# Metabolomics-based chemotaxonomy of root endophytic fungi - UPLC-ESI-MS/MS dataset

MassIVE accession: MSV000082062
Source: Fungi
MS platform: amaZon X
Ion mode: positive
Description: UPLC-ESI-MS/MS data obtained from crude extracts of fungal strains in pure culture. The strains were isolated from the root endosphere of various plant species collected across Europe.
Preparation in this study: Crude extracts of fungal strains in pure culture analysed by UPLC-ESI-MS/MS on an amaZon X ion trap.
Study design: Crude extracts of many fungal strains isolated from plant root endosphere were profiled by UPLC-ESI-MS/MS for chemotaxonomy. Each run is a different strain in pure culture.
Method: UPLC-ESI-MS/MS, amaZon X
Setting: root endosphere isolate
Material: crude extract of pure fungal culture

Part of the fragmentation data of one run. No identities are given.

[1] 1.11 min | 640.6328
- Dominant: 196.085 / 214.123
- Major: 427.203 / 527.243
- Minor: 197.142 / 215.179 / 429.197 / 528.248 / 577.628 / 593.553 / 593.891 / 612.210 / 612.401 / 613.208

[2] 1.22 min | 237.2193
- Dominant: 118.042
- Minor: 108.039 / 149.980 / 177.034 / 195.038 / 217.076
- Trace: 159.040 / 191.151 / 219.175

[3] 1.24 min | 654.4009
- Dominant: 196.114 / 210.112 / 214.098 / 228.145 / 527.223 / 541.265
- Major: 441.275 / 523.897 / 542.374 / 587.647 / 600.866 / 606.732 / 626.162 / 637.853

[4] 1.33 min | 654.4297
- Dominant: 196.112 / 210.138
- Major: 214.043 / 228.163 / 441.219 / 527.128 / 541.141 / 542.300 / 593.880 / 607.943 / 609.432 / 636.834 / 637.733
- Minor: 635.760

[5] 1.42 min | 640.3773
- Dominant: 196.088 / 427.240
- Major: 214.192 / 527.289
- Minor: 197.107 / 314.037 / 528.323 / 548.830 / 579.893 / 600.828 / 605.432 / 611.888 / 612.424 / 622.001

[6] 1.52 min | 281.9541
- Dominant: 180.040
- Major: 247.215 / 265.176
- Minor: 147.067 / 149.125 / 153.036 / 163.170 / 177.170 / 181.097 / 182.097 / 245.163 / 262.137 / 263.210
- Trace: 263.998

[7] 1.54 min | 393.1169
- Dominant: 149.020 / 251.043 / 268.121 / 269.159 / 279.099 / 376.253 / 377.268
- Major: 249.141 / 267.123 / 335.128 / 375.147
- Minor: 199.085 / 260.950 / 334.246

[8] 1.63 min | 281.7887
- Dominant: 180.051
- Major: 247.239 / 265.197
- Minor: 137.090 / 147.073 / 149.132 / 153.096 / 181.014 / 182.075 / 226.088 / 245.199 / 246.240 / 263.193
- Trace: 237.059

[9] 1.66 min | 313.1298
- Dominant: 296.289
- Major: 101.104 / 163.191 / 195.045 / 219.116 / 237.052 / 257.207 / 267.057 / 270.880 / 271.975 / 293.115 / 295.073 / 297.176
- Minor: 135.146

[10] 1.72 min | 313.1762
- Dominant: 296.326
- Major: 123.149 / 211.116 / 253.184 / 257.204 / 267.163 / 294.284 / 295.082 / 296.929
- Minor: 199.118 / 239.007 / 258.301 / 286.272 / 295.274

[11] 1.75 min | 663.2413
- Dominant: 551.234 / 607.264
- Major: 495.230 / 496.282 / 552.269 / 608.276
- Minor: 551.417 / 600.893 / 607.413
- Trace: 521.428 / 583.712 / 616.749 / 644.409 / 656.678

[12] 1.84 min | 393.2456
- Dominant: 268.115 / 376.288 / 377.213
- Major: 148.999 / 251.131 / 267.129 / 269.095 / 279.115 / 335.249 / 375.316
- Minor: 227.175 / 333.150 / 336.056 / 376.815

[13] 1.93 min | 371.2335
- Dominant: 111.125 / 129.101 / 147.034 / 259.141 / 355.045
- Major: 240.934
- Minor: 130.086 / 175.084 / 283.252 / 335.038 / 347.747 / 351.399 / 352.304 / 353.280

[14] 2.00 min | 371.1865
- Dominant: 129.080 / 259.011
- Major: 111.076 / 147.012 / 240.833 / 260.188 / 313.107 / 353.226 / 355.028
- Minor: 241.168 / 257.898 / 328.042 / 354.090 / 356.062

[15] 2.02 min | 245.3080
- Dominant: 199.173 / 217.078 / 226.082 / 226.905 / 230.082
- Major: 120.048 / 131.077 / 133.031 / 143.126 / 164.834 / 185.036 / 199.897 / 225.084 / 227.085

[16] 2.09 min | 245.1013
- Dominant: 120.124 / 135.006 / 139.053 / 199.064 / 217.059 / 225.105 / 227.024 / 228.009
- Major: 186.965 / 202.017 / 209.199 / 215.099 / 220.116 / 221.803

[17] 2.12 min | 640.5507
- Dominant: 196.108 / 527.207
- Major: 186.087 / 197.127 / 214.112 / 528.287 / 603.824 / 612.368 / 622.111 / 623.548
- Minor: 513.803 / 548.928 / 610.022 / 620.911

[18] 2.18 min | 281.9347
- Dominant: 180.043
- Major: 247.265 / 265.193
- Minor: 125.051 / 135.119 / 137.100 / 153.032 / 163.173 / 165.076 / 182.060 / 245.237 / 262.197 / 263.185
- Trace: 264.302

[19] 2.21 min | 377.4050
- Dominant: 251.148
- Major: 197.044 / 249.109 / 252.131 / 359.143
- Minor: 159.165 / 195.123 / 250.070 / 253.197 / 332.005 / 341.200 / 359.978 / 360.940 / 361.187

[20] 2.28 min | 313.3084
- Dominant: 117.147 / 123.075 / 184.116 / 195.145 / 213.170 / 245.143 / 253.175 / 258.141 / 294.313 / 295.205 / 296.320 / 296.696 / 297.148
- Major: 172.205

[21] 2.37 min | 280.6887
- Dominant: 180.078
- Minor: 109.095 / 149.014 / 153.046 / 159.126 / 160.081 / 167.039 / 182.062 / 205.017 / 245.174 / 261.028 / 262.099 / 263.189
- Trace: 249.035

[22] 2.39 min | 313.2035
- Dominant: 123.117 / 295.090 / 296.306
- Major: 137.100 / 145.161 / 149.068 / 251.050 / 255.137 / 258.180 / 269.741 / 276.148 / 294.040 / 294.257 / 297.105

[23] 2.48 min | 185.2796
- Dominant: 141.958
- Major: 157.083
- Minor: 140.959 / 154.901 / 159.147 / 159.836 / 160.170 / 165.147 / 167.057
- Trace: 143.987 / 150.865 / 161.864 / 162.803

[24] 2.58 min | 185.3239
- Dominant: 141.942
- Minor: 118.959 / 135.960 / 140.991 / 149.020 / 159.907 / 161.866 / 163.803 / 165.115 / 169.178
- Trace: 125.053 / 140.113 / 142.959 / 155.897

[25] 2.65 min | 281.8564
- Dominant: 180.026
- Major: 247.224 / 265.247
- Minor: 114.087 / 137.152 / 149.131 / 153.072 / 181.100 / 182.028 / 236.927 / 245.154 / 252.139 / 263.206 / 264.958

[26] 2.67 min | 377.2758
- Dominant: 251.132
- Major: 157.040 / 159.116
- Minor: 155.125 / 171.082 / 197.165 / 199.074 / 225.121 / 249.213 / 252.091 / 253.163 / 332.096 / 359.235 / 361.125

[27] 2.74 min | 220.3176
- Dominant: 201.024 / 202.111
- Major: 161.092
- Minor: 157.147 / 176.112 / 199.838 / 203.162
- Trace: 108.053 / 148.990 / 154.996 / 163.147 / 173.959 / 177.888 / 184.084

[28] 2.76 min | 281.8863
- Dominant: 180.051
- Major: 247.224
- Minor: 109.116 / 135.109 / 149.136 / 153.026 / 177.116 / 181.102 / 182.095 / 183.143 / 202.991 / 245.201 / 262.082 / 263.163

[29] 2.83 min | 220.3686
- Dominant: 161.100 / 200.974
- Major: 202.133 / 203.198
- Minor: 120.137 / 154.949 / 177.897 / 201.165
- Trace: 145.116 / 155.166 / 157.106 / 160.089 / 199.990 / 204.017

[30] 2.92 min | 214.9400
- Dominant: 197.017
- Major: 139.003
- Minor: 114.048 / 194.988 / 195.994 / 199.022
- Trace: 115.147 / 135.074 / 145.982 / 182.997 / 184.084 / 195.177 / 198.022

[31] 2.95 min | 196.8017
- Dominant: 135.122 / 139.991 / 149.927 / 154.835
- Major: 118.930 / 150.156 / 151.146 / 165.053 / 177.959 / 179.053
- Minor: 108.053 / 109.051 / 133.084 / 176.957

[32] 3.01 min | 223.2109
- Dominant: 191.103
- Major: 151.097 / 163.102 / 164.150 / 177.088 / 179.066 / 203.135 / 205.099
- Minor: 105.131 / 145.129 / 147.136 / 173.053 / 181.071 / 204.211

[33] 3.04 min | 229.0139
- Dominant: 191.032 / 209.150
- Major: 114.078 / 181.035
- Minor: 139.111 / 160.960 / 169.019 / 175.116 / 181.991 / 193.162 / 197.031 / 201.053 / 210.109 / 213.092

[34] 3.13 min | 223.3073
- Dominant: 151.102 / 191.042 / 203.145 / 205.096
- Major: 147.123 / 163.138 / 164.155 / 177.055 / 179.107 / 207.136
- Minor: 121.121 / 145.079 / 178.171 / 204.105

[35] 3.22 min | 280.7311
- Dominant: 180.039
- Minor: 147.987 / 149.006 / 153.015 / 181.021 / 205.042 / 218.897 / 245.274 / 263.208
- Trace: 137.071 / 182.089 / 205.995 / 252.131 / 261.134

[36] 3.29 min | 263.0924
- Dominant: 165.076 / 235.014 / 245.084
- Major: 201.031 / 203.945 / 217.167 / 217.884 / 234.017
- Minor: 175.922 / 176.836 / 227.053 / 243.177 / 243.924 / 244.183

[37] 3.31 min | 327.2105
- Dominant: 133.105 / 263.030 / 283.184 / 309.107
- Major: 177.038 / 267.153 / 288.116 / 310.196 / 311.035
- Minor: 146.962 / 233.255 / 291.058 / 306.996 / 308.049

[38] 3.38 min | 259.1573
- Dominant: 197.066
- Major: 239.045 / 241.139
- Minor: 129.099 / 147.012 / 158.959 / 173.971 / 187.082 / 188.013 / 221.118 / 223.104 / 227.054 / 238.299 / 240.097

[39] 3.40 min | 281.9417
- Dominant: 180.027
- Major: 247.234 / 263.150 / 265.251
- Minor: 135.086 / 153.086 / 163.090 / 181.050 / 182.038 / 219.910 / 244.107 / 245.265 / 252.154 / 262.100

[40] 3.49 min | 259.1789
- Dominant: 239.087
- Major: 109.094 / 112.134 / 129.087 / 174.022 / 197.053 / 241.032
- Minor: 111.112 / 144.061 / 146.916 / 164.981 / 224.187 / 235.817 / 241.221

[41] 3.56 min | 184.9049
- Dominant: 141.952 / 159.958 / 165.116 / 167.086
- Major: 112.084 / 140.990 / 154.147 / 157.147 / 160.973
- Minor: 121.135 / 127.020
- Trace: 109.105

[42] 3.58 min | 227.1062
- Dominant: 183.035
- Minor: 100.068 / 109.054 / 111.093 / 123.142 / 151.045 / 194.991 / 207.022 / 208.032 / 209.044
- Trace: 114.112 / 171.145 / 191.081 / 205.866

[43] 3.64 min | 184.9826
- Dominant: 141.968
- Major: 122.987 / 140.965 / 146.991 / 164.951 / 165.147 / 166.053
- Minor: 155.960 / 159.943 / 166.991
- Trace: 139.052 / 157.146

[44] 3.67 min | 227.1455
- Dominant: 181.060 / 182.998 / 207.039 / 209.014
- Major: 100.124 / 114.087 / 155.076 / 195.078 / 208.078
- Minor: 111.131 / 151.043 / 164.937 / 191.171 / 207.245

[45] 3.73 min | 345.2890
- Dominant: 313.100 / 327.124
- Major: 328.141
- Minor: 169.079 / 199.138 / 200.015 / 230.772 / 287.060 / 296.014 / 300.016 / 314.105 / 316.914 / 321.959 / 326.095

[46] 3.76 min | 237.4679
- Dominant: 118.046
- Minor: 149.984 / 195.042 / 219.139
- Trace: 108.126 / 173.136 / 177.056 / 177.836 / 201.083 / 217.125 / 218.055

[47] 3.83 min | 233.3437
- Dominant: 148.081 / 165.067 / 216.082
- Major: 215.053
- Minor: 115.022 / 117.053 / 145.163 / 147.124 / 149.053 / 157.116 / 186.037 / 189.080 / 205.073 / 213.994

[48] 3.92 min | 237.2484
- Dominant: 118.049
- Minor: 150.025 / 177.018 / 195.052 / 207.125 / 217.142 / 219.053
- Trace: 102.044 / 108.036 / 177.987 / 189.127 / 201.149 / 218.061

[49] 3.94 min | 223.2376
- Dominant: 205.043
- Major: 163.020 / 179.083 / 187.057 / 191.013
- Minor: 127.087 / 147.084 / 149.021 / 161.096 / 173.017 / 177.051 / 178.067 / 181.139 / 203.204

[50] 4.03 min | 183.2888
- Dominant: 139.079
- Major: 122.959 / 139.966
- Minor: 111.078 / 118.087 / 122.084 / 125.022 / 141.948 / 150.016 / 159.976 / 162.991 / 165.052
- Trace: 141.012 / 155.079

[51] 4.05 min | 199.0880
- Dominant: 137.070 / 179.064
- Major: 119.137 / 125.169 / 148.966 / 153.117 / 157.002 / 158.958 / 169.054 / 180.084
- Minor: 121.146 / 167.147 / 176.897 / 179.191

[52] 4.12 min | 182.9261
- Dominant: 135.116 / 163.030
- Major: 110.990 / 114.115 / 139.079 / 141.992 / 153.081 / 159.803 / 163.840 / 164.025 / 164.902

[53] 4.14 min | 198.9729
- Dominant: 135.106 / 179.168
- Minor: 100.084 / 107.084 / 111.125 / 122.975 / 124.115 / 130.116 / 137.083 / 159.022 / 165.090 / 169.025 / 180.053 / 180.991

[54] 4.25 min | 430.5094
- Dominant: 207.103 / 209.071 / 234.094 / 267.119 / 398.290 / 412.245
- Major: 157.106 / 167.100 / 193.081 / 399.358 / 411.314 / 413.221 / 415.208 / 417.274

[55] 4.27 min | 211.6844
- Dominant: 152.967 / 193.067
- Major: 121.160 / 123.046 / 137.149 / 138.989 / 151.178 / 153.103 / 161.085 / 163.164 / 182.111
- Minor: 166.866 / 167.098 / 192.059

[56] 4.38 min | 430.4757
- Dominant: 398.254 / 428.307
- Major: 195.097 / 206.172 / 267.154 / 399.309 / 412.254
- Minor: 126.155 / 155.064 / 165.070 / 179.071 / 207.102 / 209.140 / 251.219

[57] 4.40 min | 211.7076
- Dominant: 136.995 / 137.154 / 193.052
- Major: 175.037 / 192.209 / 195.084
- Minor: 147.053 / 161.084 / 165.146 / 168.896 / 176.084 / 179.022 / 196.084

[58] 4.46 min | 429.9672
- Dominant: 428.312
- Major: 410.263 / 413.213
- Minor: 143.077 / 206.238 / 207.218 / 222.195 / 273.127 / 310.057 / 384.147 / 385.284 / 398.295 / 411.158 / 412.278

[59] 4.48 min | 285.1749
- Dominant: 183.046 / 195.010 / 225.087 / 267.098
- Major: 139.061 / 169.070 / 197.089 / 207.036 / 253.071
- Minor: 167.079 / 196.022 / 205.098 / 221.082 / 265.092

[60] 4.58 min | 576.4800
- Dominant: 326.164 / 461.220
- Major: 211.144 / 223.157 / 251.170 / 414.287 / 462.277 / 558.136
- Minor: 183.101 / 252.114 / 333.057 / 415.266 / 439.180 / 557.083

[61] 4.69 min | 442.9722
- Dominant: 233.033
- Major: 424.237 / 425.238 / 426.262
- Minor: 234.060 / 303.181 / 304.142 / 396.306 / 408.263 / 423.126
- Trace: 150.151 / 406.230 / 414.234 / 427.256

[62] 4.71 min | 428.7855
- Dominant: 250.078 / 409.280 / 410.275 / 412.309
- Major: 206.189 / 207.184 / 223.160 / 265.092 / 268.130 / 384.214 / 398.276 / 400.234 / 411.254
- Minor: 406.026

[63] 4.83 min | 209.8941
- Dominant: 189.991 / 191.050
- Major: 165.022 / 174.928
- Minor: 103.084 / 176.078

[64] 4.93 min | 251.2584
- Dominant: 209.086
- Major: 141.050 / 207.076 / 233.115
- Minor: 111.109 / 163.077 / 175.065 / 208.067 / 219.057
- Trace: 139.055 / 177.095 / 189.076 / 205.132 / 223.072

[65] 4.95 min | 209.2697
- Dominant: 165.111 / 175.079
- Major: 179.084
- Minor: 123.076 / 131.095 / 147.045 / 151.075 / 161.050 / 163.098 / 176.094 / 177.042 / 180.040 / 188.975 / 190.903

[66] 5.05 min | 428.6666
- Dominant: 410.271
- Major: 392.253 / 411.275
- Minor: 150.113 / 152.082 / 393.318 / 412.268
- Trace: 151.100 / 223.155 / 250.147 / 288.261 / 300.222 / 350.162 / 413.313

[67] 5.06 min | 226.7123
- Dominant: 207.072
- Major: 206.096 / 209.071
- Minor: 137.075 / 165.080 / 179.088 / 180.084 / 183.084 / 193.059 / 208.047
- Trace: 105.107 / 109.142 / 113.062 / 175.120

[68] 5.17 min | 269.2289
- Dominant: 251.112
- Major: 141.054 / 207.072 / 209.082 / 225.116 / 233.102
- Minor: 163.112 / 165.097 / 168.083 / 174.056 / 175.092 / 179.051 / 181.099 / 219.035

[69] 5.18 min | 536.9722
- Dominant: 269.130
- Minor: 251.014 / 269.977 / 270.168 / 316.084
- Trace: 178.084 / 268.179 / 492.116

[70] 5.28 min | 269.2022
- Dominant: 185.069 / 209.103 / 251.093
- Major: 141.076 / 207.092 / 219.088 / 225.065 / 233.089
- Minor: 139.069 / 183.118 / 205.066 / 223.122 / 249.045 / 252.069

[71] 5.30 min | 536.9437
- Dominant: 269.115
- Minor: 251.116 / 267.075 / 270.119
- Trace: 185.060 / 207.017 / 209.056 / 327.083

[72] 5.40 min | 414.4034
- Dominant: 150.135 / 382.230 / 394.313 / 396.277
- Major: 145.070 / 157.092 / 211.164 / 276.192 / 383.334 / 395.315 / 412.268
- Minor: 126.157 / 152.096 / 253.202

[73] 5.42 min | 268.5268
- Dominant: 207.102 / 225.091 / 251.112
- Major: 139.071 / 167.069 / 224.142
- Minor: 141.061 / 179.110 / 181.087 / 185.048 / 209.085 / 219.090 / 226.067 / 233.090

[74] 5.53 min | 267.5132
- Dominant: 204.094
- Minor: 203.110 / 205.082 / 248.061
- Trace: 225.056

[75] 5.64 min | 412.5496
- Dominant: 395.279 / 396.240
- Major: 410.254
- Minor: 150.140 / 382.331 / 392.321 / 393.238 / 394.246 / 397.228
- Trace: 173.042 / 267.125 / 367.195 / 377.229 / 380.267

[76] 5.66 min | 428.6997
- Dominant: 260.219 / 410.260
- Major: 253.063 / 411.241
- Minor: 197.087 / 237.112 / 261.214 / 283.080 / 382.212 / 398.310 / 409.243 / 412.313 / 413.249 / 426.268

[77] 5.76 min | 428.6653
- Dominant: 260.210 / 410.229
- Major: 382.294 / 411.279 / 412.229
- Minor: 150.080 / 206.157 / 261.169 / 356.264 / 358.259 / 398.227 / 400.267 / 409.126 / 413.369

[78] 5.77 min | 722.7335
- Dominant: 560.357
- Major: 398.306 / 561.336
- Minor: 380.307 / 399.349 / 561.431 / 562.403
- Trace: 381.231 / 400.236 / 544.241 / 622.684 / 659.183 / 703.802 / 705.215

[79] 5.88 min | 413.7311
- Dominant: 192.991 / 260.185 / 382.267 / 397.284 / 398.277
- Major: 143.136 / 171.087 / 183.199 / 225.022 / 235.147 / 236.037 / 251.148 / 356.334 / 396.293

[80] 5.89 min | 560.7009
- Dominant: 398.306
- Major: 399.335
- Minor: 366.197 / 380.297 / 400.305
- Trace: 291.023 / 339.190 / 381.287 / 396.366 / 397.154

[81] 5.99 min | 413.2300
- Dominant: 397.250
- Major: 267.144 / 382.297 / 394.268 / 395.279 / 396.230
- Minor: 126.170 / 129.117 / 143.040 / 173.134 / 249.088 / 380.268 / 398.264 / 410.270

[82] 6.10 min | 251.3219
- Dominant: 139.065 / 233.078
- Major: 167.069 / 168.043 / 205.125 / 209.096
- Minor: 111.036 / 145.128 / 149.115 / 173.128 / 174.170 / 177.126 / 189.147 / 191.070

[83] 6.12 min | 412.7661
- Dominant: 394.290
- Major: 395.322 / 396.239
- Minor: 126.116 / 204.093 / 247.140 / 251.235 / 256.195 / 382.181 / 397.167 / 397.379
- Trace: 145.137 / 159.028 / 230.018

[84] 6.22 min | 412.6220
- Dominant: 397.257
- Major: 267.149 / 396.246 / 398.260
- Minor: 150.173 / 173.139 / 206.113 / 207.160 / 225.105 / 234.189 / 380.231 / 382.237 / 394.292 / 410.181

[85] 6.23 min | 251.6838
- Dominant: 139.084 / 167.080 / 168.118 / 209.105 / 233.046
- Major: 193.065 / 205.111 / 235.076
- Minor: 111.145 / 131.094 / 145.119 / 161.110 / 174.048 / 191.105

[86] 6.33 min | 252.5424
- Dominant: 209.118 / 233.101
- Major: 141.062 / 169.105 / 181.077 / 191.135 / 207.091 / 235.108
- Minor: 139.084 / 175.090 / 177.137 / 189.140 / 205.145 / 234.073

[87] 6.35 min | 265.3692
- Dominant: 203.099 / 247.069
- Minor: 139.061 / 175.071 / 191.146 / 204.088 / 205.078 / 219.082 / 245.083 / 248.071
- Trace: 168.154 / 173.045 / 177.038 / 223.103

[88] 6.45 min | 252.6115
- Dominant: 205.088 / 209.117 / 233.096
- Major: 139.084 / 141.073 / 169.094 / 181.089 / 207.102 / 235.099
- Minor: 147.150 / 189.149 / 210.140 / 217.138 / 219.104

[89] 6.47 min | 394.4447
- Dominant: 379.262
- Major: 380.247
- Minor: 375.251 / 377.136 / 378.247 / 392.236
- Trace: 150.141 / 201.054 / 267.142 / 268.145 / 281.089 / 365.235 / 374.987 / 377.334

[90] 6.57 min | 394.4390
- Dominant: 379.247
- Major: 173.059 / 225.071 / 267.120 / 375.268 / 377.191 / 378.251 / 380.115
- Minor: 129.143 / 181.082 / 213.121 / 249.079 / 351.249 / 376.161

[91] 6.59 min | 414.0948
- Dominant: 394.255 / 412.284
- Major: 395.189 / 396.291 / 397.276
- Minor: 199.092 / 253.189 / 267.174 / 269.026 / 314.047 / 318.137 / 369.213 / 377.280 / 379.176
